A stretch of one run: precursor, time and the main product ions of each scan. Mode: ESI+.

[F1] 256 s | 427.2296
86.064 (7)
99.040 (8)
124.126 (7)
183.102 (7)
201.083 (7)
217.146 (8)
246.156 (7)
253.113 (7)
267.127 (12)
391.222 (7)
413.245 (8)
425.203 (10)
425.316 (9)
427.230 (100)

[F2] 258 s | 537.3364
88.036 (34)
99.058 (42)
155.074 (32)
175.150 (39)
181.045 (31)
263.122 (36)
319.118 (36)
357.123 (35)
417.662 (37)
463.149 (34)
477.245 (42)
521.289 (34)
535.318 (38)
537.343 (100)

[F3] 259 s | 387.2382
101.062 (73)
127.112 (66)
133.105 (76)
137.097 (61)
153.053 (62)
166.127 (88)
173.112 (61)
173.132 (65)
227.123 (81)
245.134 (64)
284.080 (69)
351.284 (82)
367.220 (81)
387.242 (100)

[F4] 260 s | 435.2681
149.060 (35)
181.090 (34)
204.185 (32)
209.115 (35)
219.103 (34)
233.090 (36)
253.122 (35)
292.226 (35)
397.139 (36)
417.308 (40)
418.230 (32)
433.214 (44)
433.261 (35)
435.272 (100)

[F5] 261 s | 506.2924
152.804 (88)
173.080 (86)
185.163 (100)
227.128 (97)
251.127 (88)
283.168 (96)
288.193 (90)
309.220 (90)
345.188 (86)
389.134 (100)
425.240 (99)
435.231 (82)
472.276 (83)
486.342 (83)

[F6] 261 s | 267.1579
95.088 (30)
127.114 (28)
135.080 (30)
151.111 (31)
159.005 (30)
166.021 (32)
167.145 (28)
173.127 (38)
175.073 (30)
245.068 (31)
250.085 (28)
251.191 (28)
259.154 (49)
267.161 (100)

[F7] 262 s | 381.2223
159.080 (45)
177.114 (61)
193.121 (42)
195.107 (48)
211.146 (39)
214.100 (48)
232.105 (65)
246.018 (52)
311.184 (39)
317.192 (35)
339.139 (34)
344.191 (38)
361.188 (44)
381.221 (100)

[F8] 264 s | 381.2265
101.060 (88)
145.032 (78)
156.113 (76)
161.093 (74)
162.105 (97)
195.104 (76)
204.114 (81)
209.152 (75)
244.067 (85)
274.190 (84)
302.140 (100)
316.173 (84)
361.101 (75)
365.253 (74)

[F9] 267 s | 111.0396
78.909 (100)
88.021 (86)
97.026 (100)
99.013 (97)

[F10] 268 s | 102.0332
79.019 (32)
81.013 (16)
84.957 (21)
88.023 (100)
94.949 (26)
97.029 (24)

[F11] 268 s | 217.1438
117.069 (27)
125.096 (33)
126.942 (36)
127.116 (31)
135.094 (53)
136.087 (64)
153.085 (19)
181.125 (13)
189.136 (18)
189.982 (15)
199.098 (38)
199.140 (25)
200.134 (33)
217.140 (100)

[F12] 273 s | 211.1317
91.053 (43)
105.032 (47)
123.114 (39)
137.923 (36)
149.059 (100)
149.982 (17)
178.106 (48)
188.129 (33)
191.060 (34)
192.106 (39)
195.121 (61)
211.130 (77)

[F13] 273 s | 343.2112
96.054 (49)
107.089 (58)
127.078 (49)
163.071 (66)
174.102 (50)
195.141 (52)
201.112 (50)
239.111 (55)
248.181 (50)
293.219 (100)
309.203 (51)
311.129 (52)
318.681 (53)
329.206 (50)

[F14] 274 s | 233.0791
139.078 (25)
147.058 (33)
159.075 (26)
160.064 (26)
161.095 (22)
176.077 (36)
183.089 (35)
187.140 (25)
197.123 (25)
215.163 (28)
217.200 (26)
222.121 (28)
223.099 (32)
233.081 (100)

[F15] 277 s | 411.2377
97.101 (50)
109.063 (47)
147.087 (49)
153.095 (62)
201.148 (50)
212.080 (59)
220.134 (49)
241.203 (49)
314.969 (47)
333.677 (54)
341.280 (54)
393.225 (55)
409.220 (100)
411.235 (74)

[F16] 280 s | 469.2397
83.052 (28)
127.078 (29)
189.136 (25)
203.129 (25)
223.131 (30)
293.070 (29)
363.265 (30)
423.207 (48)
426.684 (28)
435.260 (26)
451.163 (25)
451.227 (36)
467.230 (55)
469.238 (100)

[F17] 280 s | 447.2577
98.103 (50)
133.063 (73)
139.114 (44)
171.101 (44)
177.055 (44)
203.127 (91)
227.127 (79)
241.142 (70)
245.138 (93)
248.099 (49)
259.149 (79)
365.212 (56)
429.248 (56)
445.223 (100)

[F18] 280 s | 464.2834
101.060 (59)
167.112 (71)
177.092 (59)
183.104 (56)
223.072 (76)
241.140 (100)
245.140 (91)
248.156 (71)
259.148 (74)
260.160 (71)
290.171 (59)
429.248 (70)
437.170 (65)
447.287 (61)

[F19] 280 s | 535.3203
114.105 (49)
189.131 (50)
209.155 (46)
253.147 (49)
295.228 (42)
297.123 (44)
307.140 (45)
375.206 (45)
418.153 (50)
420.091 (42)
456.219 (42)
499.357 (54)
533.306 (46)
535.318 (100)

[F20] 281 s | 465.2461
81.072 (53)
133.064 (79)
140.067 (42)
189.092 (47)
227.124 (49)
245.140 (48)
275.119 (45)
279.117 (44)
297.136 (89)
297.171 (44)
359.166 (43)
391.132 (49)
429.263 (80)
465.243 (100)

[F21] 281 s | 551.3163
123.039 (61)
140.069 (52)
171.101 (52)
207.153 (57)
211.140 (61)
291.153 (50)
293.185 (58)
294.091 (50)
350.244 (73)
373.709 (55)
519.035 (55)
548.910 (59)
549.287 (100)
549.292 (60)

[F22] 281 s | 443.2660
133.065 (88)
137.097 (99)
179.065 (49)
181.130 (56)
186.111 (67)
225.153 (47)
275.122 (54)
289.172 (52)
327.205 (59)
349.121 (54)
407.245 (100)
411.122 (46)
411.239 (56)
429.206 (48)

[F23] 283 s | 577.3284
103.049 (49)
124.053 (46)
125.096 (43)
177.092 (44)
207.098 (43)
215.128 (46)
257.155 (50)
262.187 (45)
369.196 (77)
374.044 (44)
381.253 (43)
463.276 (49)
499.250 (46)
577.336 (100)

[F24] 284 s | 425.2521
107.088 (16)
111.078 (16)
163.038 (18)
171.141 (17)
227.165 (17)
240.170 (16)
240.232 (60)
241.234 (72)
276.790 (20)
310.894 (21)
319.199 (16)
423.246 (18)
423.284 (18)
425.251 (100)

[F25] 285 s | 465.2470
99.044 (22)
149.022 (24)
149.053 (20)
149.075 (20)
155.074 (20)
161.127 (24)
165.093 (22)
180.115 (21)
341.100 (28)
429.275 (21)
463.233 (30)
463.286 (20)
463.300 (24)
465.248 (100)

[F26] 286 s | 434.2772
109.101 (69)
111.044 (52)
115.088 (60)
155.108 (57)
171.108 (53)
199.036 (55)
227.125 (61)
228.134 (93)
229.143 (92)
258.134 (56)
365.275 (53)
379.291 (56)
400.255 (100)
404.250 (54)

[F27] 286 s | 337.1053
80.073 (45)
89.061 (37)
122.068 (47)
138.065 (33)
149.150 (30)
194.092 (46)
207.138 (28)
221.812 (33)
227.126 (36)
256.190 (41)
260.147 (37)
273.042 (37)
314.158 (28)
337.101 (100)

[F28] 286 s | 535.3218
115.962 (68)
149.136 (72)
196.044 (75)
203.028 (63)
227.141 (68)
320.188 (66)
365.143 (64)
371.208 (72)
469.214 (87)
481.227 (64)
515.243 (67)
528.718 (72)
533.307 (83)
535.319 (100)

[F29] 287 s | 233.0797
113.060 (40)
134.047 (42)
149.940 (35)
159.012 (31)
190.972 (50)
195.891 (47)
197.958 (10)
209.132 (42)
215.175 (64)
217.107 (96)
217.194 (28)
223.108 (48)
233.076 (100)

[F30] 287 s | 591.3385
91.057 (47)
118.089 (51)
119.084 (52)
125.094 (44)
157.108 (50)
167.068 (59)
171.098 (71)
185.994 (52)
223.168 (50)
237.157 (58)
324.159 (47)
367.205 (45)
385.250 (53)
591.345 (100)

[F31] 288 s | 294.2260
90.977 (58)
93.071 (60)
114.092 (52)
127.042 (46)
133.084 (47)
147.087 (67)
169.097 (46)
171.137 (100)
172.143 (45)
175.147 (55)
235.132 (58)
240.105 (44)
277.197 (48)
283.926 (57)

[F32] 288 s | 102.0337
79.016 (29)
84.957 (12)
88.023 (100)
97.027 (78)

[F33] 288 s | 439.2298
143.081 (33)
189.169 (33)
207.144 (48)
211.132 (34)
227.124 (42)
235.028 (41)
237.154 (46)
275.201 (36)
324.288 (48)
337.205 (31)
394.280 (33)
404.283 (34)
405.226 (31)
439.235 (100)

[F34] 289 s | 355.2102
107.083 (46)
109.065 (36)
149.093 (34)
158.071 (42)
167.108 (85)
171.103 (59)
177.174 (38)
189.114 (100)
225.156 (38)
228.134 (37)
336.155 (47)
343.145 (35)
353.227 (68)
355.212 (89)

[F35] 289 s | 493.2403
96.044 (27)
165.091 (25)
172.109 (24)
245.139 (25)
262.187 (26)
265.180 (28)
293.172 (25)
299.155 (25)
301.174 (42)
305.139 (33)
393.239 (24)
421.306 (24)
449.008 (24)
493.245 (100)

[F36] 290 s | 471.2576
126.912 (35)
136.075 (46)
187.056 (41)
227.129 (100)
244.095 (38)
245.140 (59)
269.124 (46)
283.156 (95)
343.156 (37)
379.214 (38)
450.260 (42)
451.032 (39)
453.249 (42)
468.741 (38)

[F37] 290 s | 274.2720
105.056 (67)
114.919 (70)
140.142 (96)
155.029 (60)
185.085 (39)
203.175 (39)
205.032 (57)
215.125 (63)
223.135 (73)
244.061 (72)
255.100 (100)
256.263 (76)
265.066 (40)

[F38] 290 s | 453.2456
143.112 (15)
157.098 (15)
167.115 (15)
207.153 (17)
221.176 (18)
261.110 (16)
265.139 (20)
337.848 (17)
435.317 (15)
438.329 (15)
451.269 (50)
451.298 (15)
451.334 (17)
453.246 (100)

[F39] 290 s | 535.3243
151.074 (49)
216.085 (53)
227.165 (62)
283.173 (59)
333.169 (51)
358.895 (60)
361.245 (51)
373.675 (56)
393.217 (56)
437.262 (52)
460.334 (52)
533.266 (64)
533.318 (100)
535.318 (77)

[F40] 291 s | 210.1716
82.062 (34)
100.100 (100)
101.100 (32)
109.063 (37)
149.062 (96)
150.060 (35)
165.144 (30)
175.097 (30)
177.057 (32)
178.059 (23)
179.063 (43)
180.986 (35)
193.127 (35)
194.042 (30)

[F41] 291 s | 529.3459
127.110 (34)
133.100 (60)
183.099 (37)
195.102 (30)
210.139 (32)
221.079 (32)
279.117 (31)
339.198 (31)
366.680 (33)
397.262 (30)
417.239 (31)
422.846 (32)
527.322 (66)
529.348 (100)

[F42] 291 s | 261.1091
107.083 (67)
143.993 (64)
152.039 (63)
184.096 (100)
205.052 (30)
209.158 (13)
224.065 (67)
228.164 (55)
243.096 (90)

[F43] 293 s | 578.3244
125.094 (73)
137.097 (62)
177.052 (72)
179.109 (77)
213.124 (66)
231.170 (65)
327.158 (74)
333.209 (69)
347.137 (61)
397.220 (65)
502.187 (63)
543.276 (100)
563.189 (72)
575.309 (67)

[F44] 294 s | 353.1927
107.083 (46)
113.965 (59)
155.022 (66)
155.113 (55)
159.067 (52)
167.105 (100)
177.089 (48)
195.063 (46)
227.123 (45)
253.103 (66)
321.216 (49)
322.176 (58)
331.165 (47)
353.189 (54)

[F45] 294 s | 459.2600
111.980 (56)
123.085 (61)
135.114 (64)
149.126 (66)
157.063 (60)
197.134 (57)
201.154 (59)
227.128 (100)
237.108 (58)
303.152 (59)
335.699 (61)
348.672 (62)
376.220 (65)
409.262 (78)

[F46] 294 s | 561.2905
171.098 (96)
209.126 (67)
213.117 (74)
227.129 (89)
245.145 (72)
359.215 (63)
376.972 (63)
402.227 (66)
467.343 (71)
472.324 (70)
511.291 (84)
544.291 (100)
558.319 (62)
561.289 (88)

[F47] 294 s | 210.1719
97.034 (30)
100.096 (46)
105.036 (61)
149.059 (100)
152.009 (30)
153.092 (28)
166.055 (61)
168.020 (44)
173.015 (37)
193.130 (57)
193.160 (44)
195.126 (71)
198.961 (36)

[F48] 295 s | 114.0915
113.098 (15)
114.093 (100)
114.117 (14)

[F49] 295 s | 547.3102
107.089 (62)
157.095 (62)
171.098 (62)
175.098 (81)
221.165 (62)
227.133 (100)
227.161 (94)
293.186 (59)
373.221 (64)
387.244 (81)
511.290 (62)
511.320 (62)
526.994 (84)
529.296 (73)

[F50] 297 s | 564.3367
116.071 (72)
146.100 (74)
175.084 (76)
232.133 (65)
353.193 (73)
373.233 (73)
373.352 (76)
421.249 (84)
422.159 (75)
444.185 (70)
511.343 (73)
527.319 (70)
544.416 (72)
564.332 (100)

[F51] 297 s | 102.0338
88.025 (100)
88.527 (28)
90.525 (40)
97.027 (79)
97.287 (14)
99.530 (40)
100.036 (45)

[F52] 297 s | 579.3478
217.145 (27)
225.180 (30)
231.122 (30)
263.128 (31)
269.082 (31)
275.030 (31)
275.149 (28)
443.683 (31)
503.198 (30)
542.257 (31)
544.063 (28)
559.280 (29)
564.355 (37)
579.350 (100)

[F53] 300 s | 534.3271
97.103 (63)
125.099 (64)
134.107 (66)
157.090 (83)
173.135 (63)
217.146 (100)
227.131 (60)
253.166 (75)
302.172 (63)
305.099 (60)
308.187 (60)
387.235 (77)
490.200 (68)
497.307 (85)

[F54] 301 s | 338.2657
137.130 (46)
177.129 (51)
194.178 (44)
197.095 (52)
208.087 (47)
208.164 (44)
209.120 (44)
221.203 (48)
223.079 (50)
239.087 (39)
257.104 (39)
275.175 (41)
293.216 (47)
338.270 (100)

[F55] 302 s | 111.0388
87.314 (13)
88.520 (33)
90.508 (20)
90.524 (31)
90.924 (14)
97.027 (33)
98.513 (100)
99.512 (33)
99.531 (79)
100.012 (26)
108.536 (39)

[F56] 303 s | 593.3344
125.096 (29)
171.100 (30)
189.109 (36)
227.126 (83)
302.144 (34)
359.113 (29)
369.194 (37)
387.199 (61)
399.234 (100)
415.239 (35)
557.288 (34)
579.358 (35)
591.323 (37)
593.327 (34)

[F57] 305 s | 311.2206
137.095 (37)
139.076 (55)
139.111 (45)
177.126 (42)
181.125 (37)
193.036 (41)
209.114 (100)
263.128 (46)
275.198 (46)
293.218 (87)
301.139 (53)
309.122 (40)
309.170 (55)
309.196 (51)

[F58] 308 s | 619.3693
109.065 (60)
123.079 (77)
125.058 (51)
126.098 (100)
210.967 (56)
273.177 (55)
293.223 (54)
411.227 (52)
436.252 (47)
459.272 (52)
531.111 (49)
583.278 (52)
584.347 (50)
602.275 (48)

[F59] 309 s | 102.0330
79.020 (29)
80.018 (34)
88.025 (100)
95.978 (19)
97.029 (93)

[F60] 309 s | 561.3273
109.096 (35)
123.090 (41)
125.096 (35)
167.073 (34)
167.130 (34)
225.096 (37)
227.133 (42)
389.671 (34)
401.178 (34)
463.012 (36)
542.349 (36)
547.360 (40)
559.316 (100)
561.333 (63)

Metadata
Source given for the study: Homo sapiens
Acquired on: maXis
Preparation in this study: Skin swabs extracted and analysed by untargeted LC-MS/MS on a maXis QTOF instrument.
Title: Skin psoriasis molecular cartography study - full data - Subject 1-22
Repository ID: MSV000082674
